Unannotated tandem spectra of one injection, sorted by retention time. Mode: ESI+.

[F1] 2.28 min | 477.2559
- 389.2311 | 478
- 329.1754 | 308
- 311.1639 | 496
- 301.1797 | 885
- 272.1404 | 300
- 271.1355 | 997
- 253.1256 | 999
- 241.1273 | 524
- 225.1296 | 398
- 223.1152 | 351
- 211.1139 | 479
- 165.0969 | 320
- 135.0799 | 345
- 105.0345 | 500

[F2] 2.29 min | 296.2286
- 223.1351 | 105
- 168.0747 | 90
- 167.0722 | 999
- 150.0640 | 63
- 149.0609 | 630
- 108.0521 | 41
- 107.0493 | 410

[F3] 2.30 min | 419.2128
- 271.1343 | 458
- 253.1243 | 999
- 243.1430 | 217
- 241.1232 | 207
- 225.1306 | 497
- 223.1137 | 263
- 211.1135 | 971
- 197.1332 | 222
- 183.1176 | 241
- 153.0947 | 271
- 135.0823 | 690
- 133.0656 | 381
- 93.0681 | 315
- 91.0544 | 475

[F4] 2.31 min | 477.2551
- 389.2331 | 401
- 329.1756 | 328
- 312.1714 | 205
- 311.1670 | 421
- 301.1849 | 697
- 271.1356 | 890
- 253.1252 | 999
- 241.1254 | 451
- 225.1297 | 228
- 223.1136 | 392
- 211.1120 | 365
- 165.0919 | 221
- 133.0667 | 360
- 105.0347 | 627

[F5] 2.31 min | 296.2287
- 223.1342 | 83
- 168.0756 | 84
- 167.0716 | 999
- 150.0633 | 40
- 149.0613 | 658
- 107.0492 | 398

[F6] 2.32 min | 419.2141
- 271.1358 | 480
- 253.1227 | 999
- 243.1358 | 276
- 225.1281 | 429
- 211.1120 | 835
- 207.1215 | 195
- 197.1342 | 265
- 183.1181 | 320
- 181.1035 | 255
- 153.0932 | 243
- 135.0815 | 679
- 133.0656 | 237
- 93.0694 | 348
- 91.0546 | 500

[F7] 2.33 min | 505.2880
- 298.1912 | 163
- 297.1855 | 999
- 280.1738 | 270
- 279.1776 | 847
- 269.1892 | 331
- 267.1776 | 151
- 253.1245 | 183
- 251.1783 | 140
- 241.1304 | 142
- 223.1101 | 132
- 211.1139 | 190
- 197.1324 | 155
- 161.0950 | 155
- 137.0956 | 179

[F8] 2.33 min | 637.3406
- 425.1899 | 342
- 351.1627 | 976
- 337.1841 | 414
- 307.1694 | 695
- 291.1409 | 522
- 277.1574 | 999
- 263.1503 | 442
- 261.1295 | 587
- 249.1695 | 365
- 247.1524 | 681
- 235.1494 | 655
- 233.1336 | 355
- 173.0983 | 557
- 124.0381 | 644

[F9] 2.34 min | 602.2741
- 543.2460 | 47
- 542.2441 | 283
- 541.2407 | 999
- 482.2235 | 183
- 481.2200 | 571
- 333.1479 | 55

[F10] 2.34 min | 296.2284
- 223.1353 | 91
- 168.0754 | 94
- 167.0717 | 999
- 150.0640 | 74
- 149.0613 | 659
- 107.0495 | 389

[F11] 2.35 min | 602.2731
- 602.2649 | 176
- 543.2474 | 74
- 542.2421 | 333
- 541.2397 | 999
- 483.2211 | 41
- 482.2224 | 151
- 481.2206 | 700

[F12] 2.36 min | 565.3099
- 399.2167 | 424
- 311.1656 | 659
- 283.1713 | 297
- 279.1754 | 280
- 271.1347 | 660
- 254.1287 | 187
- 253.1239 | 999
- 241.1241 | 272
- 225.1282 | 259
- 223.1135 | 320
- 211.1135 | 366
- 175.1129 | 404
- 133.0662 | 263
- 105.0337 | 247

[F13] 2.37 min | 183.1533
- 183.1500 | 612
- 159.9716 | 54
- 157.1409 | 115
- 156.1379 | 999
- 141.9560 | 89
- 141.0675 | 46
- 85.0637 | 72
- 72.0794 | 391

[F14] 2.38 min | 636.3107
- 485.2138 | 113
- 426.1997 | 157
- 425.1958 | 411
- 369.1699 | 117
- 352.1641 | 211
- 351.1585 | 999
- 323.1630 | 110
- 321.1511 | 407
- 309.1505 | 248
- 291.1383 | 345
- 263.1445 | 205
- 261.1282 | 375
- 249.1291 | 122
- 231.1053 | 135

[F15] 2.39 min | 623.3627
- 527.2605 | 233
- 397.1996 | 739
- 311.1628 | 310
- 309.1482 | 882
- 293.1536 | 446
- 292.1423 | 195
- 291.1410 | 659
- 281.1537 | 660
- 279.1378 | 283
- 263.1440 | 721
- 261.1289 | 216
- 247.1522 | 313
- 245.1328 | 231
- 173.0973 | 999

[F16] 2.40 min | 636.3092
- 425.1959 | 477
- 369.1729 | 146
- 352.1643 | 253
- 351.1591 | 999
- 335.1639 | 205
- 323.1635 | 271
- 321.1509 | 405
- 309.1522 | 225
- 291.1415 | 423
- 263.1455 | 163
- 261.1288 | 462
- 245.1346 | 125
- 233.1355 | 158
- 231.1063 | 183

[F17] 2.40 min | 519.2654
- 441.2267 | 183
- 311.1658 | 734
- 297.1834 | 179
- 293.1528 | 292
- 283.1704 | 272
- 281.1538 | 146
- 279.1758 | 244
- 265.1619 | 173
- 253.1572 | 194
- 253.1242 | 999
- 231.1412 | 306
- 223.1131 | 189
- 211.1127 | 151
- 175.1120 | 281

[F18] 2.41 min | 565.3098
- 399.2164 | 300
- 311.1643 | 391
- 297.1866 | 278
- 283.1712 | 227
- 279.1745 | 405
- 271.1342 | 443
- 254.1265 | 197
- 253.1235 | 999
- 241.1236 | 176
- 225.1287 | 304
- 223.1140 | 234
- 211.1134 | 278
- 175.1130 | 325
- 133.0666 | 179

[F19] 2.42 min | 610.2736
- 416.1858 | 232
- 311.1664 | 391
- 294.1578 | 200
- 293.1552 | 999
- 283.1703 | 292
- 265.1601 | 525
- 263.1450 | 587
- 253.1243 | 592
- 251.1446 | 183
- 235.1496 | 282
- 221.1356 | 168
- 175.1135 | 171
- 173.0984 | 164
- 124.0399 | 638

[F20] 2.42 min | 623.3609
- 397.2008 | 543
- 327.1612 | 201
- 310.1499 | 212
- 309.1505 | 821
- 293.1564 | 418
- 291.1385 | 567
- 281.1551 | 557
- 279.1389 | 261
- 263.1440 | 473
- 249.1257 | 184
- 247.1489 | 233
- 245.1336 | 206
- 235.1478 | 183
- 173.0981 | 999

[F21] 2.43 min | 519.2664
- 329.1735 | 200
- 311.1650 | 541
- 297.1840 | 243
- 293.1557 | 263
- 283.1696 | 263
- 271.1331 | 248
- 265.1598 | 221
- 254.1277 | 201
- 253.1239 | 999
- 231.1372 | 247
- 223.1128 | 194
- 211.1150 | 213
- 175.1118 | 338
- 145.0650 | 239

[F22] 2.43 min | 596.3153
- 501.2465 | 235
- 385.2009 | 150
- 327.1592 | 183
- 311.1658 | 337
- 293.1553 | 259
- 283.1700 | 236
- 271.1342 | 132
- 265.1617 | 140
- 254.1287 | 163
- 253.1238 | 999
- 231.1402 | 294
- 225.1297 | 185
- 223.1125 | 247
- 175.1131 | 364

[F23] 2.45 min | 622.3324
- 397.2022 | 430
- 309.1499 | 871
- 293.1553 | 466
- 291.1381 | 639
- 281.1536 | 437
- 279.1410 | 194
- 263.1440 | 677
- 261.1282 | 201
- 249.1294 | 216
- 247.1491 | 246
- 235.1482 | 194
- 221.1345 | 212
- 174.1010 | 223
- 173.0970 | 999

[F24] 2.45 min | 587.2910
- 568.2931 | 202
- 528.2628 | 337
- 527.2617 | 753
- 500.2357 | 258
- 499.2315 | 999
- 442.1859 | 183
- 441.1859 | 821
- 439.2079 | 178
- 438.2258 | 163
- 351.1586 | 189
- 291.1414 | 139
- 263.1407 | 206
- 173.0956 | 156
- 124.0382 | 172

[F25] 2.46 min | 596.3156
- 501.2498 | 232
- 385.2013 | 136
- 327.1603 | 156
- 311.1652 | 367
- 293.1557 | 253
- 283.1701 | 201
- 271.1346 | 141
- 254.1263 | 193
- 253.1241 | 999
- 231.1393 | 272
- 225.1283 | 180
- 223.1128 | 231
- 211.1133 | 134
- 175.1138 | 320

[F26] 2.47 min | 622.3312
- 397.2029 | 420
- 379.1900 | 219
- 311.1672 | 258
- 310.1512 | 182
- 309.1506 | 727
- 293.1547 | 628
- 291.1390 | 471
- 281.1550 | 523
- 279.1412 | 231
- 265.1598 | 265
- 263.1443 | 671
- 251.1420 | 185
- 247.1515 | 245
- 173.0971 | 999

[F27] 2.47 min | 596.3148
- 501.2469 | 248
- 385.2023 | 137
- 327.1606 | 164
- 311.1653 | 368
- 293.1545 | 273
- 283.1700 | 174
- 271.1341 | 135
- 254.1272 | 203
- 253.1239 | 999
- 231.1395 | 323
- 225.1295 | 183
- 223.1148 | 194
- 211.1134 | 141
- 175.1132 | 349

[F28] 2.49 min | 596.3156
- 501.2485 | 258
- 327.1604 | 185
- 311.1648 | 401
- 293.1549 | 265
- 283.1710 | 185
- 271.1335 | 151
- 265.1602 | 154
- 254.1269 | 230
- 253.1241 | 999
- 231.1404 | 287
- 225.1283 | 197
- 223.1140 | 202
- 211.1133 | 143
- 175.1134 | 342

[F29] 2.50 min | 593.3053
- 501.2465 | 237
- 385.1994 | 115
- 367.1906 | 145
- 327.1584 | 157
- 311.1646 | 317
- 293.1549 | 336
- 283.1706 | 289
- 265.1595 | 179
- 253.1241 | 999
- 231.1394 | 183
- 225.1289 | 176
- 223.1126 | 149
- 211.1135 | 132
- 175.1126 | 333

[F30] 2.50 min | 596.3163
- 501.2467 | 229
- 327.1584 | 171
- 311.1635 | 351
- 293.1553 | 270
- 283.1696 | 209
- 271.1345 | 145
- 265.1606 | 156
- 254.1262 | 193
- 253.1236 | 999
- 231.1390 | 320
- 225.1284 | 212
- 223.1136 | 189
- 211.1130 | 162
- 175.1129 | 364

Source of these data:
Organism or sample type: Euphorbia myrsinites
MS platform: Maxis II q-TOF
Preparation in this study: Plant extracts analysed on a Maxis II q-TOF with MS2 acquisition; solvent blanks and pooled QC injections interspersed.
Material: stem
Title: Various plant parts
